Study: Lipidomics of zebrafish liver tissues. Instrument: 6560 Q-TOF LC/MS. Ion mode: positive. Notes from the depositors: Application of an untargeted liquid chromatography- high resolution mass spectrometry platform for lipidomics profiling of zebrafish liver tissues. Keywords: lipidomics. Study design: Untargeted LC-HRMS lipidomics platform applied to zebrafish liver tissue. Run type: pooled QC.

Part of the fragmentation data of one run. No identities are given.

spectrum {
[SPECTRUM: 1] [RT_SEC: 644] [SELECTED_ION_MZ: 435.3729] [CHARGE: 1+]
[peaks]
241.0792 <53>
227.0851 <29>
210.1192 <16>
209.1156 <100>
100.1179 <4>
}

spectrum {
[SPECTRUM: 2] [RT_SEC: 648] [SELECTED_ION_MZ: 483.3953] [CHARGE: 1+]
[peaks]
483.4003 <3>
467.3590 <40>
359.1447 <8>
327.2025 <71>
284.1743 <12>
283.7127 <5>
283.1698 <13>
239.1453 <8>
227.0835 <100>
221.1396 <23>
209.1154 <4>
191.1065 <3>
177.1146 <24>
175.0988 <10>
158.9267 <3>
133.0851 <30>
107.0687 <4>
101.0595 <17>
89.0613 <46>
87.0414 <5>
73.0654 <30>
}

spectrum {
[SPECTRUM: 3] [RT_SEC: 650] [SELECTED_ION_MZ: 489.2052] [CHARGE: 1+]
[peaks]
489.2021 <70>
453.2258 <100>
373.1197 <48>
179.1059 <85>
105.0715 <32>
}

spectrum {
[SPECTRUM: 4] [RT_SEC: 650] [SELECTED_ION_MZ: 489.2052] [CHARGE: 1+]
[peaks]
489.2029 <100>
460.0219 <12>
453.2196 <10>
165.0562 <30>
71.0833 <5>
}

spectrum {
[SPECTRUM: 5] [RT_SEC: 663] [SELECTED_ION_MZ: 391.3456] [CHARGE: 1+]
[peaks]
331.0787 <18>
297.3410 <24>
274.1798 <13>
258.1807 <60>
149.0223 <100>
133.0997 <8>
91.0528 <22>
85.1001 <15>
}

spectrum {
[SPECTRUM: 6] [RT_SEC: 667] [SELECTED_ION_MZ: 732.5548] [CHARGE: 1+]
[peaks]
732.5495 <17>
547.3261 <10>
463.3072 <5>
445.2752 <12>
421.0777 <4>
373.2726 <7>
287.1847 <9>
253.2860 <4>
187.1093 <13>
184.0691 <4>
174.1309 <5>
120.9943 <100>
83.0860 <10>
}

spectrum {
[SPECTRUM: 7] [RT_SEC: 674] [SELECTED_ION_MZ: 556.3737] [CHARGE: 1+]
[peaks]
539.4193 <11>
371.2269 <57>
247.1520 <6>
225.1371 <18>
223.0925 <29>
201.1122 <77>
195.1215 <20>
183.1021 <100>
173.0816 <6>
155.0701 <20>
133.0876 <17>
113.0587 <16>
111.0434 <5>
103.0749 <23>
97.0279 <20>
95.0479 <5>
89.0580 <21>
83.0491 <41>
}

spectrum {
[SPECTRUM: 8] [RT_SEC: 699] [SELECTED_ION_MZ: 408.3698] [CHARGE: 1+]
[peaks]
309.1726 <14>
277.1448 <6>
195.1219 <100>
187.8787 <66>
181.0830 <25>
133.0840 <16>
}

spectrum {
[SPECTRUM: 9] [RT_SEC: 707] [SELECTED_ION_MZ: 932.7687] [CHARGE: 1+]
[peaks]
932.7641 <27>
928.3422 <10>
863.4799 <10>
270.3167 <100>
}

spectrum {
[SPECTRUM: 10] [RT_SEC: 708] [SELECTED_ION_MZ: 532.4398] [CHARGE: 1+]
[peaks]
147.0597 <21>
116.1030 <19>
115.0202 <100>
102.1277 <11>
}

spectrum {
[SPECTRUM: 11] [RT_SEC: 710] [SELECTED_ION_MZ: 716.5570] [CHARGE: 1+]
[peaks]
716.5532 <100>
698.6865 <8>
526.2057 <20>
463.5633 <13>
460.2547 <42>
273.1503 <12>
270.3187 <6>
227.0780 <37>
135.0763 <13>
}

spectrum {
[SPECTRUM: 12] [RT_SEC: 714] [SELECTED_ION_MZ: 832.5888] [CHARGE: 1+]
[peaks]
832.5803 <100>
652.6151 <5>
590.3104 <8>
530.2954 <9>
184.0712 <58>
}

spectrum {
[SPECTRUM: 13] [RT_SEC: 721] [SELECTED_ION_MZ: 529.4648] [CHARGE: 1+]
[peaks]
529.4604 <64>
512.3902 <69>
487.4444 <10>
373.2335 <32>
372.2302 <81>
309.1881 <43>
283.1798 <17>
273.2402 <32>
259.1623 <5>
222.1390 <14>
221.1197 <35>
178.1139 <17>
165.1808 <30>
149.0609 <49>
147.0424 <15>
134.0903 <16>
133.0850 <24>
90.0645 <100>
74.0947 <16>
}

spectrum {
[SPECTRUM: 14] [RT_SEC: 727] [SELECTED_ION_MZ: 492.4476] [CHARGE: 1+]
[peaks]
475.4109 <18>
474.8007 <14>
420.3611 <14>
413.3177 <11>
392.1843 <3>
392.1315 <17>
270.3084 <15>
235.0979 <8>
209.1168 <28>
200.2356 <10>
195.1261 <75>
167.0714 <38>
163.1133 <10>
149.0601 <25>
121.0614 <20>
107.0483 <100>
74.0596 <23>
}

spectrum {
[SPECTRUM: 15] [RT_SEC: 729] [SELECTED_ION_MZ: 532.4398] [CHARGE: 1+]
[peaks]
473.3899 <12>
382.3157 <29>
285.2703 <36>
167.0559 <28>
149.0934 <25>
149.0564 <39>
143.0157 <100>
115.0225 <74>
105.0033 <15>
97.0259 <25>
}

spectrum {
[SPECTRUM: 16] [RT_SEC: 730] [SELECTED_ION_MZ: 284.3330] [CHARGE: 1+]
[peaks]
284.3327 <65>
239.2377 <19>
154.1192 <81>
72.0793 <100>
}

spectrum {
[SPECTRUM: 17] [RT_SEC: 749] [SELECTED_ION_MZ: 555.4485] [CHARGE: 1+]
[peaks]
539.4084 <31>
491.1266 <12>
483.4998 <13>
371.2227 <100>
328.2012 <16>
269.0973 <5>
265.0635 <48>
187.1106 <13>
183.1015 <16>
177.1115 <39>
159.1001 <51>
157.0846 <17>
127.0768 <18>
125.0598 <23>
97.0258 <34>
89.0584 <25>
69.0342 <39>
}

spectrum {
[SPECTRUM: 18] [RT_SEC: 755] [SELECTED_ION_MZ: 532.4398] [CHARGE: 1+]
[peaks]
312.1725 <15>
263.1620 <4>
181.1031 <17>
161.0255 <14>
143.0172 <48>
115.0928 <8>
115.0207 <100>
}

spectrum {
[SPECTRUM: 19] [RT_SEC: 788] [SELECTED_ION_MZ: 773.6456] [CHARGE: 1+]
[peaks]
201.1092 <12>
184.2092 <32>
76.1143 <3>
76.0757 <100>
}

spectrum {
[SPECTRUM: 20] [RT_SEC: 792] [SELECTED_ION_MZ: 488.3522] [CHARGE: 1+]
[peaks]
299.3507 <100>
230.0885 <26>
165.0529 <94>
147.0594 <50>
89.0593 <83>
}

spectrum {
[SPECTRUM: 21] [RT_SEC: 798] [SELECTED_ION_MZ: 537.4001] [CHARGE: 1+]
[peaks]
521.3196 <5>
381.1979 <7>
380.3026 <11>
335.2743 <13>
282.0498 <39>
281.1754 <100>
231.1343 <2>
209.1176 <18>
191.1082 <12>
}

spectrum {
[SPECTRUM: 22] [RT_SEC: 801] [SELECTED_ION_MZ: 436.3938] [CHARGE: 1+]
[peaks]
288.1508 <17>
210.1241 <63>
209.7537 <21>
209.1175 <100>
}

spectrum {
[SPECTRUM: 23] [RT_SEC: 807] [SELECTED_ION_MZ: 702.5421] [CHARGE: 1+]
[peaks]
686.4856 <9>
685.6055 <100>
503.3117 <16>
457.2300 <28>
431.3101 <26>
415.3090 <80>
414.3113 <98>
413.3060 <19>
309.1949 <5>
283.1710 <35>
143.0160 <96>
115.0210 <69>
89.0076 <36>
73.0294 <12>
}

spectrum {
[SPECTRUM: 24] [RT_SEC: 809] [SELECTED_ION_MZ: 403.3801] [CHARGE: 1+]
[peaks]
360.3112 <46>
329.1646 <62>
328.3227 <100>
284.2585 <42>
220.1295 <45>
105.0713 <25>
}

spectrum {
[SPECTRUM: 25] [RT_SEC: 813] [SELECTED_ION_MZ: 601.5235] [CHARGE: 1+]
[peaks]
601.5226 <5>
525.8936 <11>
523.8989 <100>
489.2043 <12>
431.1203 <7>
419.1688 <23>
278.9847 <15>
89.0574 <13>
}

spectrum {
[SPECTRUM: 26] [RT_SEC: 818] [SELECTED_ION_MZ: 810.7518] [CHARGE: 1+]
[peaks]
801.4616 <8>
770.4464 <6>
762.0386 <18>
751.5289 <20>
751.4693 <5>
669.4878 <14>
666.1680 <13>
628.5285 <16>
627.5268 <11>
570.1433 <6>
469.1671 <9>
467.1817 <14>
394.9699 <9>
390.3989 <7>
389.3996 <11>
388.3930 <100>
361.3635 <26>
360.3588 <25>
346.2427 <18>
244.9531 <21>
187.0009 <8>
184.0724 <32>
146.9803 <10>
}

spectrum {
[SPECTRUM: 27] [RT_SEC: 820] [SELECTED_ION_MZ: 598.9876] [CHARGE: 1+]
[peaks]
518.9515 <5>
517.2234 <7>
517.0097 <11>
516.9646 <4>
476.9941 <11>
475.9951 <23>
474.9883 <29>
445.3138 <16>
435.0125 <22>
434.9769 <10>
433.0028 <8>
392.9900 <20>
352.9735 <75>
351.0039 <22>
312.0403 <11>
271.9693 <25>
271.0001 <45>
269.9957 <10>
268.9983 <100>
265.2484 <25>
230.9888 <15>
228.9816 <9>
188.9664 <21>
186.9966 <11>
104.9919 <22>
64.9766 <36>
}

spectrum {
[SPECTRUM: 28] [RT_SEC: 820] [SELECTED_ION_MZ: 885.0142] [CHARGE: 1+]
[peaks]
855.3214 <4>
845.0031 <4>
827.5435 <5>
803.5358 <4>
802.5281 <19>
762.9885 <13>
743.4670 <10>
680.9689 <6>
639.0025 <20>
598.9847 <4>
558.9689 <5>
557.9965 <6>
557.4604 <3>
556.9944 <100>
516.0100 <5>
515.0026 <7>
474.9915 <99>
434.9947 <3>
434.9717 <13>
433.0036 <20>
392.9901 <88>
374.9549 <7>
352.9745 <14>
268.9971 <27>
229.0445 <3>
228.9850 <50>
226.9878 <6>
143.1068 <8>
}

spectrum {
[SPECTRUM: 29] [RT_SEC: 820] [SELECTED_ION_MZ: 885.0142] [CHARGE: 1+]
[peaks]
885.0031 <18>
860.9519 <3>
847.0081 <5>
843.0254 <5>
830.2957 <4>
827.1345 <4>
804.0549 <5>
803.5328 <9>
803.0019 <32>
802.5366 <19>
722.0024 <8>
721.0000 <100>
680.9881 <3>
679.0186 <3>
639.9991 <5>
638.9940 <39>
559.0001 <11>
556.9949 <74>
516.0069 <11>
515.0092 <12>
474.9920 <39>
433.0070 <8>
392.9855 <30>
269.9984 <3>
269.0003 <10>
265.0099 <6>
228.9832 <9>
104.9920 <5>
}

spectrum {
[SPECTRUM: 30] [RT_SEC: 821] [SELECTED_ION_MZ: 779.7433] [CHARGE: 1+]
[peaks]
740.9586 <3>
721.4763 <5>
720.4662 <2>
716.9156 <5>
715.1500 <3>
714.8986 <2>
597.4815 <17>
596.4677 <4>
535.3423 <2>
518.3250 <5>
475.9242 <5>
451.9493 <4>
392.9876 <10>
370.9362 <15>
361.3645 <4>
360.3605 <100>
326.0544 <12>
311.9165 <7>
310.9214 <4>
268.9991 <16>
268.2978 <6>
228.9835 <18>
104.9900 <14>
80.9485 <10>
}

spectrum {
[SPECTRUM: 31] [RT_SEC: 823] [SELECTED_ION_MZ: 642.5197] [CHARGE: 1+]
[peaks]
642.5129 <100>
557.9996 <11>
538.9519 <6>
517.0110 <16>
515.0102 <6>
505.0002 <6>
477.9797 <6>
435.0430 <11>
434.0426 <15>
392.9941 <12>
313.9906 <8>
268.7599 <4>
148.0321 <8>
}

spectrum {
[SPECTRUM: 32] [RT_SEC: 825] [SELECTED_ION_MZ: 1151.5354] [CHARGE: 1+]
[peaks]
1131.0289 <9>
1089.0599 <10>
1049.0234 <11>
967.0056 <32>
948.9867 <11>
927.0070 <15>
884.9991 <14>
844.0171 <12>
843.0193 <31>
803.0049 <27>
761.0140 <42>
723.0005 <10>
722.0126 <15>
721.0016 <34>
680.9793 <10>
679.0126 <42>
638.9993 <19>
617.5117 <9>
597.0094 <10>
556.9948 <39>
516.0096 <14>
515.0050 <100>
435.0042 <13>
434.0089 <10>
433.0028 <24>
392.9882 <13>
351.9947 <9>
268.9985 <23>
}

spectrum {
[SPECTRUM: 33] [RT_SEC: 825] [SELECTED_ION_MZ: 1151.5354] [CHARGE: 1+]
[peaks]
1131.0089 <29>
1101.5070 <10>
1089.0135 <10>
1070.0088 <20>
1050.0111 <30>
1049.0135 <36>
1009.0126 <12>
1008.0278 <21>
1007.0227 <21>
985.9918 <10>
946.9714 <16>
925.0192 <36>
885.0073 <15>
844.0178 <16>
843.0245 <45>
823.4717 <17>
803.0023 <46>
763.0212 <27>
761.0222 <34>
721.0028 <24>
679.0067 <26>
638.9925 <26>
598.0087 <10>
597.0001 <50>
516.0092 <14>
515.0082 <92>
433.0036 <100>
268.9971 <80>
}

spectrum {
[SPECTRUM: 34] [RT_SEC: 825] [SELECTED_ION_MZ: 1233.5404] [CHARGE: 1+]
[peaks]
1132.0193 <12>
1131.0326 <12>
1070.4482 <37>
1050.0094 <31>
1030.9791 <9>
1007.0151 <33>
1006.2644 <13>
967.0131 <24>
926.9840 <12>
925.0204 <17>
885.0081 <18>
843.0133 <63>
819.0001 <12>
802.9971 <14>
783.9982 <10>
720.9923 <64>
680.0182 <34>
679.0125 <59>
638.9985 <91>
598.9775 <21>
597.0093 <47>
556.9966 <18>
515.0076 <100>
433.0022 <35>
350.9933 <14>
268.9938 <24>
188.9989 <13>
186.9929 <24>
}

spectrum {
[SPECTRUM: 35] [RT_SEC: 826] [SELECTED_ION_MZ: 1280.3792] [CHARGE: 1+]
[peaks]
1127.7242 <16>
1090.0442 <45>
1007.0232 <47>
926.0354 <13>
925.0178 <26>
871.0715 <5>
856.2305 <4>
844.0057 <44>
843.0145 <52>
761.0152 <14>
679.0115 <76>
638.9861 <11>
600.0166 <9>
598.0195 <20>
597.0103 <17>
573.0444 <10>
515.0059 <100>
433.0010 <26>
351.0006 <8>
269.9993 <41>
268.9961 <46>
104.9881 <29>
}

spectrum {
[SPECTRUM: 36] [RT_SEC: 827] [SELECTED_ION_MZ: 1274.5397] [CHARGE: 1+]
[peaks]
1171.0281 <23>
1131.0164 <11>
1090.0481 <10>
1089.0240 <25>
1050.0101 <10>
1008.0206 <30>
1007.0170 <17>
968.0110 <10>
967.0134 <56>
925.0224 <11>
904.4594 <10>
845.0291 <13>
843.0209 <49>
803.0010 <42>
761.0209 <38>
721.9969 <16>
721.0020 <40>
679.0114 <100>
639.9987 <30>
639.0013 <16>
599.0175 <13>
597.0113 <65>
516.0109 <48>
515.0045 <50>
475.9926 <10>
474.9853 <30>
433.0038 <54>
268.9941 <20>
}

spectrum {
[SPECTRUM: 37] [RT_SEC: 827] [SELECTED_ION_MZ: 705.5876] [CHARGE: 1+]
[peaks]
705.5800 <100>
542.2621 <4>
488.0363 <24>
481.2179 <13>
446.9795 <21>
268.9988 <47>
228.9868 <11>
89.0597 <19>
64.9761 <64>
}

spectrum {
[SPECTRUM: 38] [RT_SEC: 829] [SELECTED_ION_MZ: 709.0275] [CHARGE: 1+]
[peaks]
679.8572 <3>
676.9380 <5>
658.9612 <5>
657.9660 <9>
656.9398 <11>
492.9601 <22>
464.0212 <9>
434.0118 <12>
433.0058 <32>
410.9640 <12>
409.9565 <5>
408.9566 <9>
351.0020 <6>
343.2230 <7>
328.9216 <7>
299.0125 <59>
298.0236 <9>
292.9564 <8>
270.0016 <10>
268.9991 <100>
246.9497 <29>
228.9875 <15>
188.0000 <20>
186.9968 <40>
135.0038 <28>
104.9914 <18>
80.9507 <8>
}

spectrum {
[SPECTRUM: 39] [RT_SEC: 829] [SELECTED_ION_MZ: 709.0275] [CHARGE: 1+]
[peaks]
679.0030 <7>
656.9449 <24>
655.9714 <25>
639.9977 <9>
597.0100 <9>
573.9580 <14>
572.9782 <4>
566.1675 <7>
547.2840 <11>
545.0176 <18>
515.0099 <27>
492.9615 <15>
490.9642 <13>
463.0146 <14>
462.9007 <6>
434.0072 <8>
433.0035 <24>
408.9574 <10>
394.9975 <13>
381.1317 <5>
351.0017 <24>
299.0060 <6>
271.0080 <10>
268.9984 <100>
267.0177 <10>
186.9984 <13>
104.9929 <6>
}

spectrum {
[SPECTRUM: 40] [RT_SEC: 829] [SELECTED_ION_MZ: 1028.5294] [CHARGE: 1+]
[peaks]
967.0110 <18>
885.0031 <22>
843.0188 <15>
804.0013 <7>
802.9982 <15>
782.5696 <6>
762.0250 <13>
761.0211 <15>
721.0026 <51>
680.0190 <13>
679.0111 <27>
638.9993 <41>
598.0076 <8>
597.0141 <13>
558.0010 <14>
556.9966 <60>
529.0292 <6>
517.0276 <7>
515.0067 <100>
474.9958 <13>
433.0038 <69>
397.3822 <17>
392.9936 <15>
361.3680 <6>
269.0003 <83>
228.9883 <18>
186.9952 <10>
104.9946 <15>
}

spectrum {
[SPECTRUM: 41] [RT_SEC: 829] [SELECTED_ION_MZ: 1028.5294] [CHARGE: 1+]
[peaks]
1007.0276 <31>
969.0107 <11>
967.0140 <31>
926.0309 <17>
925.0216 <42>
916.9933 <15>
885.8737 <6>
885.0045 <28>
844.0256 <14>
843.0160 <100>
805.0109 <7>
804.0092 <8>
803.0010 <24>
762.9874 <13>
762.0100 <15>
761.0175 <36>
720.9995 <85>
679.0130 <63>
639.0031 <43>
598.0165 <12>
597.0123 <46>
556.9911 <18>
517.0119 <11>
515.0044 <70>
434.0101 <14>
433.0042 <75>
269.0009 <38>
175.0363 <6>
}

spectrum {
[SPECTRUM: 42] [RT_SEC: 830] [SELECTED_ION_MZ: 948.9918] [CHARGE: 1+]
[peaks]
886.9680 <28>
867.4731 <15>
806.9957 <17>
806.6287 <43>
804.9692 <17>
784.9757 <22>
784.5687 <21>
763.0083 <33>
761.0029 <4>
721.0007 <12>
707.9838 <26>
702.9630 <18>
620.9729 <72>
559.0448 <16>
538.9731 <56>
516.9839 <28>
515.0197 <4>
434.0073 <18>
431.1451 <5>
393.0373 <9>
392.9872 <24>
374.9634 <28>
283.0165 <44>
270.0056 <21>
269.0056 <100>
228.9911 <27>
186.9983 <17>
128.9599 <37>
}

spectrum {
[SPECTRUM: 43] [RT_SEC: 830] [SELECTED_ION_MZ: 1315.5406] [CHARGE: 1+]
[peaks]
1124.9982 <25>
1090.9828 <30>
1090.0087 <15>
1089.0195 <20>
1049.1188 <13>
1049.0067 <39>
1008.0278 <19>
1007.0067 <19>
967.0060 <46>
927.0262 <51>
926.0231 <15>
925.0240 <24>
905.0341 <18>
903.2163 <12>
884.9968 <24>
843.0215 <30>
802.9969 <23>
761.0145 <52>
722.0098 <24>
721.0029 <30>
679.0155 <15>
597.0101 <39>
556.9991 <60>
515.0129 <100>
513.0005 <15>
433.0038 <53>
351.0034 <13>
269.0060 <30>
}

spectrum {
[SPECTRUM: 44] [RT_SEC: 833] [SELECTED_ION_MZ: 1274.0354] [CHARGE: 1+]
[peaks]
1174.9174 <9>
1174.0399 <4>
1132.0214 <4>
1109.8981 <23>
1085.1516 <4>
1075.5906 <7>
1050.0197 <13>
1012.0524 <9>
1008.0308 <4>
1007.0341 <10>
967.0652 <8>
967.0095 <6>
925.0190 <41>
885.0461 <8>
883.0203 <14>
843.4965 <4>
843.0251 <26>
803.0075 <15>
761.0140 <26>
720.9995 <10>
679.0125 <42>
597.0095 <23>
515.0068 <100>
433.0083 <53>
368.9675 <13>
268.9981 <30>
}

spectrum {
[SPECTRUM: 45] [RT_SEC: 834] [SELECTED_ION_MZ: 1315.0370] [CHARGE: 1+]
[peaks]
1171.0323 <10>
1131.9519 <6>
1124.2690 <18>
1090.0135 <15>
1084.5317 <17>
1050.0150 <18>
1049.0094 <49>
967.0071 <18>
927.0120 <7>
926.0277 <10>
873.0428 <13>
843.0214 <29>
823.2618 <13>
822.9513 <10>
818.9779 <12>
761.0166 <18>
721.9894 <13>
721.0004 <16>
680.0355 <19>
679.0123 <33>
654.9534 <15>
515.0049 <100>
474.9850 <12>
435.0070 <8>
433.0041 <52>
350.9975 <16>
268.9997 <10>
104.9892 <30>
}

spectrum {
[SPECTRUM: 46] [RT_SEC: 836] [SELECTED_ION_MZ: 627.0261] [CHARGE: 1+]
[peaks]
594.9355 <27>
575.9586 <4>
575.7651 <12>
516.9723 <8>
492.9621 <12>
434.9784 <26>
432.9080 <15>
410.9291 <41>
394.9560 <33>
392.9889 <11>
359.0913 <17>
357.1444 <10>
352.9671 <18>
328.9297 <7>
300.0564 <23>
299.0073 <84>
287.9496 <18>
270.0005 <43>
268.9972 <75>
244.9580 <14>
230.9508 <19>
228.9817 <100>
186.9966 <43>
135.0036 <16>
82.9445 <62>
}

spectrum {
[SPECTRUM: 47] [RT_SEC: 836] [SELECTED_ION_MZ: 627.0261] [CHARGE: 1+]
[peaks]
598.9254 <26>
567.9874 <12>
556.9886 <11>
545.0172 <12>
517.0126 <17>
501.0233 <20>
492.9658 <25>
492.9235 <8>
463.3599 <11>
463.0171 <26>
450.9542 <16>
433.0028 <16>
394.9564 <17>
392.9863 <10>
381.0103 <9>
352.9704 <12>
351.7978 <7>
351.0006 <11>
299.9946 <18>
299.0083 <100>
271.0021 <36>
268.9991 <65>
244.9526 <18>
228.9811 <50>
186.9949 <36>
135.0036 <49>
104.9892 <13>
64.9768 <19>
}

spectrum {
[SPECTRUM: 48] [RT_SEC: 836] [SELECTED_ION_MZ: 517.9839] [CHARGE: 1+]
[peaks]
271.9684 <8>
191.0386 <18>
189.9699 <22>
189.0004 <56>
188.0009 <24>
186.9933 <100>
107.9669 <9>
104.9931 <60>
64.9764 <8>
}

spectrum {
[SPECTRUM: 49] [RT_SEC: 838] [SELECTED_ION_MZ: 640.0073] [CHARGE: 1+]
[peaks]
618.9932 <1>
602.9811 <2>
515.8496 <2>
512.9365 <2>
476.9677 <2>
475.9940 <4>
474.9965 <3>
434.9771 <5>
433.0340 <2>
394.9904 <8>
393.9941 <4>
392.9886 <13>
352.9753 <5>
351.0046 <2>
312.9564 <1>
283.2598 <2>
269.9995 <4>
268.9970 <19>
230.9872 <4>
229.9873 <21>
228.9832 <100>
188.9655 <3>
186.9922 <12>
132.9877 <6>
105.0265 <2>
104.9923 <6>
89.0574 <1>
64.9777 <16>
}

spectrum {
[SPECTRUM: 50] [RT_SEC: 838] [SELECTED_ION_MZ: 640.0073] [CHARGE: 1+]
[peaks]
640.0099 <41>
597.0379 <10>
559.0309 <6>
558.9918 <6>
557.9997 <49>
557.0020 <10>
517.9918 <4>
515.0257 <9>
476.9969 <20>
475.9962 <68>
474.9915 <48>
435.9793 <6>
434.0156 <5>
433.0294 <19>
410.0816 <3>
394.9883 <35>
393.9934 <99>
392.9875 <100>
351.0102 <2>
314.9782 <8>
271.0026 <17>
269.0328 <15>
268.9992 <54>
230.0986 <6>
229.9876 <9>
228.9818 <84>
186.9921 <10>
104.9931 <8>
}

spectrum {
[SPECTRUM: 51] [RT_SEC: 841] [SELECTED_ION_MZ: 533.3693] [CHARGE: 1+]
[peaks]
533.3646 <100>
388.9448 <10>
306.9425 <11>
286.9714 <6>
256.3052 <8>
228.9837 <65>
205.0418 <4>
186.9957 <4>
134.0147 <8>
128.9514 <10>
104.9902 <16>
81.0334 <3>
64.9797 <4>
}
